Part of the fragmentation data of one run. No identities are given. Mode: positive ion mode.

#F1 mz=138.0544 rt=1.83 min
137.917, 100

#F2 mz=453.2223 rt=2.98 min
179.012, 20
202.992, 37
203.997, 76
205.008, 100
245.041, 29
254.048, 47
258.046, 21
261.037, 21
381.165, 59
396.184, 61

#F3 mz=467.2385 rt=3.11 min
188.979, 100
217.009, 20
218.020, 24
219.027, 18
259.062, 16
268.069, 28
381.169, 11
382.171, 19
395.180, 27
410.201, 24

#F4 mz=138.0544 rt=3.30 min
108.041, 100

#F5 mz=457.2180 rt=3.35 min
172.984, 17
233.001, 8
247.021, 100
248.023, 16
265.032, 17
265.151, 4
266.025, 4
314.125, 3
439.199, 5
457.221, 5

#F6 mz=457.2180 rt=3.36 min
172.985, 5
209.008, 3
224.051, 6
234.008, 2
236.027, 3
247.020, 100
248.023, 20
265.033, 12
353.240, 2
457.216, 8

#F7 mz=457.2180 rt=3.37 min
149.129, 7
172.989, 11
175.144, 14
188.078, 5
213.021, 7
224.053, 9
247.020, 100
248.023, 17
249.036, 5
265.027, 22

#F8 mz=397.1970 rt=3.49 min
107.087, 43
109.097, 66
114.088, 75
123.114, 100
164.033, 70
205.046, 34
209.033, 32
229.099, 23
247.149, 51
326.114, 19

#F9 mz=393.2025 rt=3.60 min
119.086, 72
137.062, 34
161.137, 35
164.151, 55
175.008, 44
180.086, 30
203.027, 100
204.038, 47
205.041, 39
237.102, 42

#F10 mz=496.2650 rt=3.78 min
247.032, 11
260.091, 15
273.006, 8
287.066, 11
305.081, 18
379.143, 8
392.170, 8
450.255, 11
467.200, 23
496.267, 100

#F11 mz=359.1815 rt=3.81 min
109.105, 100
131.048, 33
231.939, 28

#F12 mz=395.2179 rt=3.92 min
118.070, 13
133.098, 37
175.997, 17
199.099, 22
199.979, 18
203.028, 100
204.035, 34
211.080, 57
239.139, 27
353.232, 19

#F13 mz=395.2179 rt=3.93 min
121.100, 23
126.054, 18
135.117, 37
150.097, 14
183.107, 43
203.037, 100
204.037, 61
242.122, 7
257.151, 29
288.169, 4

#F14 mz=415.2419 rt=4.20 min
114.943, 39
150.028, 56
174.007, 19
179.051, 16
183.025, 54
198.090, 18
223.052, 100
294.057, 39
341.196, 19
371.230, 28

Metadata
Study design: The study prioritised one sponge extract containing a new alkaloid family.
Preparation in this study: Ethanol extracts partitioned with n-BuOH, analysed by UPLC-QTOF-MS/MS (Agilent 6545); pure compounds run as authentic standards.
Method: UPLC-QTOF MS/MS, Agilent 6545
Run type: standard
Study: Marine Specimens Lab
Repository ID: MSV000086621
